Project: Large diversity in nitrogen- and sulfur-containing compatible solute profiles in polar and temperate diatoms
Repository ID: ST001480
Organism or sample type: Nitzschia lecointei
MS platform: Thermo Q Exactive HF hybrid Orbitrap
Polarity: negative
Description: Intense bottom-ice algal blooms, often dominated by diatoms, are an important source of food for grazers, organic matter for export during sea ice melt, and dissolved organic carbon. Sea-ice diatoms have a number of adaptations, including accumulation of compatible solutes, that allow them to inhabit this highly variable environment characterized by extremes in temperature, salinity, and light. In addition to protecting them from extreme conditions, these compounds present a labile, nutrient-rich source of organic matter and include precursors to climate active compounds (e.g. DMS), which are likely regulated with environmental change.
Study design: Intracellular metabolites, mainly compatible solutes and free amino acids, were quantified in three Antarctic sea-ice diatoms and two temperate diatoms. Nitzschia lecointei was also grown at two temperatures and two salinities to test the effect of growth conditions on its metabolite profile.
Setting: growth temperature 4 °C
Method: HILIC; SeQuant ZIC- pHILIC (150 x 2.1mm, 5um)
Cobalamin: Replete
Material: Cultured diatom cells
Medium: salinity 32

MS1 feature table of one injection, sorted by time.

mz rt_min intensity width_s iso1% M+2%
198.078 11.06 2.6e5 5 - -
138.066 11.06 2.4e5 15 - -
144.056 11.06 2.3e5 12 - -
172.062 11.06 2.3e5 7 - -
177.078 11.06 2.2e5 14 - -
116.024 11.06 2.1e5 17 - -
96.056 11.06 1.9e5 9 - -
160.051 11.06 1.9e5 7 - -
173.046 11.06 1.8e5 28 - -
173.083 11.06 1.8e5 16 - -
119.024 11.06 1.3e5 12 - -
111.019 11.06 1.3e5 11 - -
88.003 11.06 8.6e4 15 - -
61.027 11.08 3.1e5 13 - -
147.067 11.08 2.6e5 6 - -
146.071 11.08 2.0e5 10 - -
216.089 11.08 1.5e5 8 - -
112.039 11.08 1.2e5 18 - -
163.024 11.08 7.2e4 6 - -
153.027 11.10 1.6e5 6 - -
216.024 11.10 9.7e4 8 - -
114.019 11.11 3.8e5 17 - -
305.011 11.11 1.7e5 7 - -
72.992 11.11 1.2e5 18 - -
113.035 11.13 6.1e5 16 - -
101.060 11.13 1.4e5 78 - -
132.049 11.14 1.9e5 10 - -
166.022 11.14 1.4e5 9 - -
116.933 11.14 1.0e5 12 - -
301.805 11.14 6.8e4 7 - -
299.098 11.16 3.6e5 14 - -
273.177 11.16 2.9e5 14 - -
60.957 11.16 2.4e5 12 - -
325.126 11.16 1.4e5 6 - -
146.058 11.17 1.8e5 15 - -
299.085 11.17 9.8e4 9 - -
118.050 11.19 2.6e5 11 - -
167.043 11.20 5.8e5 20 - -
168.015 11.20 3.0e5 19 - -
230.039 11.20 2.0e5 15 - -
101.071 11.20 1.7e5 12 - -
72.008 11.20 1.3e5 16 - -
96.984 11.22 9.4e4 14 - -
90.009 11.23 2.6e5 7 - -
93.008 11.23 2.1e5 8 - -
291.131 11.23 1.9e5 9 - -
119.024 11.23 1.7e5 10 - -
101.060 11.23 1.2e5 6 - -
319.027 11.25 3.9e5 16 - -
61.027 11.25 2.7e5 7 - -
459.170 11.25 2.2e5 8 - -
176.056 11.25 1.4e5 6 - -
148.952 11.25 8.7e4 6 - -
185.041 11.26 2.5e5 16 - -
84.008 11.26 1.5e5 27 - -
335.083 11.26 1.2e5 11 - -
129.038 11.26 1.1e5 11 - -
61.998 11.28 2.0e5 13 - -
201.019 11.28 2.0e5 16 - -
128.054 11.28 1.6e5 6 - -
172.062 11.28 1.4e5 8 - -
313.102 11.29 2.0e5 17 - -
63.999 11.29 1.7e5 7 - -
359.184 11.29 1.6e5 15 - -
89.023 11.29 1.2e5 11 - -
80.916 11.29 1.2e5 18 - -
131.035 11.31 4.2e5 4 - -
215.067 11.31 1.7e5 13 - -
190.073 11.31 1.1e5 11 - -
207.036 11.32 1.1e5 14 - -
112.998 11.32 1.0e5 8 - -
144.066 11.34 1.6e5 9 - -
88.003 11.35 1.2e5 8 - -
97.040 11.35 7.8e4 5 - -
225.034 11.37 1.5e5 14 - -
115.039 11.37 1.5e5 28 - -
206.163 11.37 1.1e5 17 - -
72.008 11.43 1.2e5 15 - -
61.027 11.44 3.5e5 19 - -
339.904 11.44 1.5e5 14 - -
487.179 11.46 2.1e5 6 - -
148.051 11.47 6.8e5 4 - -
134.035 11.47 6.2e5 4 - -
163.062 11.47 6.2e5 4 - -
82.029 11.47 6.0e5 4 - -
136.051 11.47 6.0e5 5 - -
82.040 11.47 5.9e5 4 - -
66.009 11.47 5.8e5 7 - -
150.066 11.47 5.4e5 4 - -
121.051 11.47 5.3e5 8 - -
123.055 11.47 4.8e5 5 - -
159.067 11.47 4.7e5 4 - -
65.997 11.47 4.7e5 7 - -
111.055 11.47 4.7e5 8 - -
186.078 11.47 4.5e5 4 - -
95.024 11.47 4.1e5 6 - -
124.051 11.47 4.0e5 5 - -
86.024 11.47 4.0e5 4 - -
110.035 11.47 3.8e5 4 - -
138.066 11.47 3.6e5 5 - -
107.024 11.47 3.6e5 6 - -
164.071 11.47 3.5e5 12 - -
99.019 11.47 3.1e5 5 - -
198.078 11.47 1.9e5 14 - -
352.045 11.47 1.6e5 17 - -
216.089 11.47 1.6e5 5 - -
119.024 11.47 1.2e5 9 - -
152.001 11.47 1.1e5 9 - -
115.075 11.47 9.6e4 9 - -
84.008 11.49 1.4e5 12 - -
402.165 11.49 1.3e5 9 - -
60.957 11.50 2.8e5 11 - -
85.028 11.50 1.4e5 34 - -
93.008 11.52 1.8e5 11 - -
91.021 11.52 1.5e5 12 - -
152.995 11.53 5.3e5 10 - -
96.969 11.53 2.4e5 14 - -
227.470 11.53 1.9e5 34 - -
513.198 11.53 1.4e5 6 - -
237.002 11.55 2.7e5 7 - -
226.048 11.56 6.0e5 10 - -
181.027 11.56 3.6e5 8 - -
192.988 11.56 3.3e5 11 - -
428.110 11.56 2.6e5 8 - -
125.000 11.56 2.5e5 7 - -
344.006 11.56 1.5e5 12 - -
191.056 11.56 1.2e5 16 - -
111.019 11.56 9.0e4 4 - -
112.998 11.58 9.7e4 10 - -
100.039 11.58 8.5e4 15 - -
131.035 11.59 6.8e5 4 - -
171.067 11.59 5.9e5 6 - -
118.040 11.59 5.8e5 4 - -
105.045 11.59 5.4e5 6 - -
130.040 11.59 5.4e5 4 - -
107.043 11.59 4.6e5 9 - -
90.009 11.59 3.2e5 12 - -
177.078 11.59 2.7e5 4 - -
189.078 11.59 2.7e5 4 - -
144.056 11.59 2.2e5 7 - -
187.062 11.59 2.1e5 9 - -
202.073 11.59 1.9e5 8 - -
173.046 11.59 1.4e5 6 - -
133.051 11.61 3.7e5 13 - -
150.066 11.61 3.5e5 8 - -
96.056 11.61 1.3e5 13 - -
241.072 11.62 2.0e5 11 - -
173.010 11.62 1.6e5 8 - -
61.036 11.64 2.0e5 26 - -
343.210 11.65 1.3e5 12 - -
161.045 11.68 3.7e5 19 - -
147.042 11.68 2.0e5 11 - -
202.003 11.68 2.0e5 15 - -
191.019 11.68 1.7e5 15 - -
131.034 11.70 6.1e5 12 - -
186.025 11.71 6.0e5 16 - -
315.081 11.71 4.5e5 11 - -
111.055 11.71 1.7e5 6 - -
85.028 11.71 1.6e5 33 - -
343.995 11.71 1.4e5 9 - -
168.027 11.73 6.0e5 16 - -
227.467 11.73 2.0e5 21 - -
141.001 11.73 1.2e5 35 - -
313.053 11.74 4.1e5 10 - -
171.067 11.74 2.9e5 19 - -
121.040 11.74 1.4e5 10 - -
315.069 11.75 3.3e5 10 - -
87.044 11.75 2.2e5 23 - -
89.023 11.75 1.0e5 19 - -
61.001 11.77 6.2e5 6 - -
163.039 11.80 1.6e5 8 - -
339.904 11.80 1.4e5 71 - -
206.163 11.80 1.3e5 6 - -
115.039 11.80 1.1e5 18 - -
207.051 11.80 1.1e5 14 - -
341.109 11.81 5.1e5 15 - -
189.078 11.81 1.9e5 18 - -
662.104 11.81 1.9e5 10 - -
61.027 11.83 3.0e5 16 - -
404.105 11.83 1.9e5 16 - -
115.075 11.83 1.5e5 20 - -
60.869 11.85 6.9e5 14 - -
61.017 11.85 5.7e5 14 - -
90.009 11.85 1.7e5 7 - -
556.165 11.85 1.2e5 11 - -
301.066 11.86 1.9e5 10 - -
61.017 11.88 3.9e5 10 - -
213.074 11.88 2.0e5 6 - -
243.083 11.88 1.4e5 9 - -
474.147 11.89 4.2e5 11 - -
287.037 11.89 1.4e5 7 - -
138.066 11.91 2.0e5 15 - -
301.053 11.91 1.7e5 11 - -
172.010 11.92 3.1e5 22 - -
93.008 11.92 1.5e5 9 - -
111.055 11.92 1.4e5 9 - -
108.019 11.92 1.4e5 7 - -
177.077 11.92 1.2e5 7 - -
125.035 11.92 1.2e5 5 - -
190.073 11.92 1.1e5 11 - -
287.050 11.94 2.4e5 10 - -
115.003 11.94 2.2e5 16 - -
113.023 11.94 1.8e5 37 - -
154.011 11.95 2.8e5 15 - -
205.072 11.97 1.7e5 9 - -
143.107 11.97 1.5e5 14 - -
100.039 11.97 1.2e5 17 - -
91.021 11.97 1.2e5 25 - -
75.993 11.98 2.0e5 136 - -
129.018 12.00 2.4e5 31 - -
227.469 12.00 1.9e5 48 - -
187.987 12.00 1.2e5 15 - -
73.028 12.01 4.6e5 11 - -
60.947 12.01 3.7e5 30 - -
61.115 12.03 5.9e5 5 - -
60.869 12.03 5.7e5 5 - -
170.009 12.03 9.3e4 9 - -
212.002 12.03 8.4e4 8 - -
61.027 12.04 2.8e5 23 - -
60.979 12.04 2.6e5 11 - -
99.008 12.04 1.5e5 19 - -
173.011 12.04 9.7e4 7 - -
61.005 12.06 2.1e5 28 - -
166.995 12.06 1.0e5 7 - -
77.053 12.07 5.4e5 10 - -
65.997 12.07 1.8e5 15 - -
87.019 12.07 1.1e5 26 - -
336.168 12.09 3.2e5 13 - -
61.017 12.11 3.8e5 11 - -
195.030 12.11 1.3e5 14 - -
120.037 12.11 1.3e5 10 - -
112.998 12.12 1.2e5 47 - -
174.088 12.14 1.6e5 13 - -
90.009 12.14 1.5e5 8 - -
165.040 12.14 9.4e4 6 - -
131.035 12.15 3.7e5 16 - -
181.014 12.15 2.3e5 13 - -
60.974 12.15 1.7e5 19 - -
160.051 12.15 1.2e5 8 - -
115.039 12.15 1.1e5 14 - -
60.869 12.17 6.9e5 11 - -
210.078 12.17 1.4e5 6 - -
107.037 12.17 1.1e5 9 - -
65.013 12.19 6.2e5 9 - -
136.051 12.19 5.7e5 6 - -
82.029 12.19 5.0e5 9 - -
68.013 12.19 4.9e5 7 - -
81.045 12.19 4.5e5 4 - -
66.009 12.19 4.4e5 6 - -
186.078 12.19 3.2e5 13 - -
111.055 12.19 3.1e5 7 - -
107.024 12.19 3.0e5 13 - -
99.019 12.19 1.8e5 30 - -
177.078 12.19 1.8e5 13 - -
97.040 12.19 1.7e5 15 - -
108.019 12.19 1.7e5 15 - -
190.073 12.19 1.6e5 9 - -
121.040 12.19 1.6e5 11 - -
187.062 12.19 1.4e5 15 - -
173.083 12.19 1.4e5 13 - -
389.079 12.20 3.6e5 15 - -
172.957 12.20 3.4e5 46 - -
131.082 12.20 2.4e5 13 - -
146.024 12.20 1.0e5 9 - -
233.052 12.22 2.7e5 13 - -
194.035 12.22 2.3e5 15 - -
229.048 12.22 2.1e5 14 - -
256.068 12.22 1.8e5 13 - -
101.060 12.22 1.3e5 30 - -
87.044 12.22 1.1e5 8 - -
96.056 12.23 1.3e5 11 - -
175.061 12.25 5.8e5 12 - -
193.035 12.25 1.3e5 15 - -
255.034 12.27 1.3e5 6 - -
137.035 12.28 1.3e5 12 - -
173.046 12.28 8.0e4 13 - -
143.107 12.30 1.3e5 8 - -
171.011 12.32 1.9e5 79 - -
91.021 12.33 1.5e5 29 - -
148.952 12.33 1.0e5 11 - -
100.984 12.35 2.6e5 76 - -
61.009 12.35 1.5e5 22 - -
137.940 12.35 1.1e5 9 - -
121.028 12.36 5.8e5 14 - -
323.029 12.36 4.9e5 13 - -
61.002 12.38 4.7e5 14 - -
111.019 12.38 1.0e5 8 - -
156.942 12.40 1.8e5 45 - -
96.968 12.43 3.4e5 9 - -
108.056 12.43 1.4e5 8 - -
141.001 12.43 1.4e5 8 - -
130.040 12.44 6.5e5 4 - -
120.056 12.44 6.4e5 9 - -
171.067 12.44 6.3e5 6 - -
134.035 12.44 6.1e5 5 - -
90.009 12.44 5.5e5 8 - -
157.051 12.44 5.0e5 8 - -
121.051 12.44 4.9e5 7 - -
133.051 12.44 3.9e5 11 - -
187.062 12.44 2.8e5 8 - -
144.056 12.44 2.3e5 10 - -
202.073 12.44 2.2e5 9 - -
146.071 12.44 2.1e5 36 - -
138.066 12.44 2.1e5 24 - -
190.073 12.44 2.0e5 8 - -
160.051 12.44 1.9e5 9 - -
84.008 12.44 1.5e5 55 - -
399.047 12.44 1.3e5 6 - -
161.045 12.44 1.2e5 12 - -
60.957 12.46 3.2e5 60 - -
180.957 12.46 1.8e5 23 - -
168.042 12.48 4.1e5 18 - -
243.018 12.48 2.9e5 13 - -
227.466 12.48 1.9e5 15 - -
78.958 12.48 1.3e5 27 - -
115.075 12.49 1.1e5 12 - -
60.869 12.51 6.5e5 11 - -
115.039 12.51 1.3e5 24 - -
113.023 12.51 9.8e4 14 - -
103.003 12.52 3.0e5 12 - -
111.055 12.52 2.5e5 18 - -
163.024 12.52 9.3e4 6 - -
238.948 12.54 1.4e5 14 - -
320.140 12.55 1.6e5 15 - -
125.035 12.55 1.3e5 13 - -
244.142 12.57 4.7e5 13 - -
76.990 12.57 2.4e5 41 - -
123.901 12.57 1.9e5 74 - -
61.009 12.57 1.3e5 12 - -
89.023 12.57 1.0e5 8 - -
61.017 12.59 5.5e5 6 - -
194.905 12.59 1.6e5 45 - -
503.162 12.60 4.6e5 27 25 -
148.961 12.60 2.1e5 41 - -
87.019 12.60 1.2e5 12 - -
61.027 12.62 2.8e5 40 - -
61.005 12.62 2.3e5 6 - -
227.466 12.62 1.6e5 14 - -
206.163 12.63 1.0e5 13 - -
87.044 12.63 9.8e4 10 - -
131.035 12.65 5.2e5 5 - -
133.984 12.65 9.6e4 25 - -
60.869 12.67 5.8e5 10 - -
188.954 12.67 1.2e5 24 - -
61.115 12.68 6.1e5 5 - -
132.983 12.68 3.5e5 33 - -
140.965 12.68 3.0e5 18 - -
60.979 12.68 2.1e5 11 - -
206.952 12.68 1.8e5 21 - -
134.017 12.68 1.6e5 15 - -
116.933 12.68 8.9e4 12 - -
415.195 12.70 1.2e5 9 - -
60.869 12.71 6.8e5 13 - -
129.091 12.71 7.3e4 9 - -
134.981 12.73 1.2e5 23 - -
68.013 12.75 5.8e5 20 - -
274.153 12.75 2.7e5 12 - -
177.078 12.75 1.8e5 8 - -
172.976 12.75 1.8e5 31 - -
90.009 12.75 1.4e5 7 - -
134.046 12.76 6.2e5 11 - -
121.051 12.76 5.8e5 7 - -
84.008 12.76 1.4e5 15 - -
72.008 12.76 1.0e5 8 - -
61.027 12.79 3.3e5 13 - -
333.060 12.81 6.9e5 11 - -
80.916 12.81 1.4e5 4 - -
91.021 12.83 1.3e5 9 - -
227.469 12.84 2.0e5 28 - -
61.017 12.86 3.9e5 13 - -
665.216 12.86 2.8e5 22 - -
99.019 12.86 1.7e5 49 - -
200.986 12.87 3.4e5 9 - -
96.976 12.87 1.6e5 27 - -
420.082 12.87 1.3e5 10 - -
133.059 12.87 1.1e5 16 - -
103.998 12.87 7.8e4 7 - -
243.049 12.89 3.1e5 16 - -
213.074 12.89 2.3e5 6 - -
260.063 12.89 2.2e5 12 - -
242.052 12.89 1.9e5 13 - -
165.040 12.89 1.5e5 34 - -
143.107 12.89 1.3e5 33 - -
65.997 12.90 2.0e5 9 - -
60.947 12.90 1.7e5 8 - -
73.028 12.90 1.3e5 14 - -
451.123 12.92 6.6e5 6 - -
172.957 12.92 6.0e5 5 - -
261.060 12.92 3.5e5 15 - -
60.979 12.92 3.2e5 10 - -
175.062 12.92 2.6e5 14 - -
173.083 12.92 2.2e5 12 - -
172.062 12.92 1.8e5 15 - -
177.078 12.92 1.8e5 11 - -
111.019 12.92 1.7e5 21 - -
93.008 12.92 1.6e5 8 - -
125.035 12.92 1.3e5 10 - -
88.003 12.92 1.3e5 4 - -
201.078 12.92 1.2e5 6 - -
89.023 12.92 1.0e5 5 - -
